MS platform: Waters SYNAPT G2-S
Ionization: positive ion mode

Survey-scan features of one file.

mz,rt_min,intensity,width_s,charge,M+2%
264.196,16.83,6.8e2,44,-,-
487.510,16.83,6.5e2,29,-,-
551.326,16.83,6.2e2,120,-,-
327.384,16.83,5.6e2,24,-,-
298.347,16.83,4.9e2,20,-,-
418.034,16.83,4.3e2,86,-,-
806.708,16.83,4.1e2,29,-,-
502.372,16.83,4.0e2,25,-,-
787.600,16.91,1.3e3,107,1,-
764.541,16.91,1.2e3,49,-,-
401.237,16.91,6.8e2,193,-,-
261.194,16.91,6.4e2,108,-,-
834.743,16.91,6.0e2,81,-,-
790.643,16.91,4.9e2,49,-,-
608.376,16.91,4.8e2,29,-,-
761.559,16.91,4.3e2,24,-,-
282.279,16.91,3.9e2,49,-,-
689.197,16.97,2.0e3,225,-,-
227.201,16.97,9.8e2,226,-,-
265.019,16.97,8.5e2,164,-,-
745.544,16.97,7.4e2,107,-,-
520.138,16.97,7.2e2,156,-,-
347.314,16.97,6.2e2,41,-,-
830.658,16.97,6.0e2,46,-,-
774.595,16.97,5.8e2,71,-,-
288.290,16.97,5.4e2,20,-,-
760.590,16.97,4.1e2,17,-,-
234.185,17.05,9.8e2,218,-,-
816.661,17.05,7.3e2,107,-,-
176.107,17.05,7.1e2,98,-,-
224.165,17.05,7.1e2,198,-,-
151.096,17.05,6.0e2,73,-,-
445.262,17.05,5.5e2,66,-,-
615.490,17.05,4.6e2,46,-,-
792.684,17.05,3.7e2,24,-,-
663.451,17.11,5.1e3,272,-,-
837.222,17.11,1.4e3,61,-,-
538.491,17.11,7.4e2,49,-,-
842.662,17.11,7.2e2,62,-,-
441.321,17.11,6.2e2,29,-,-
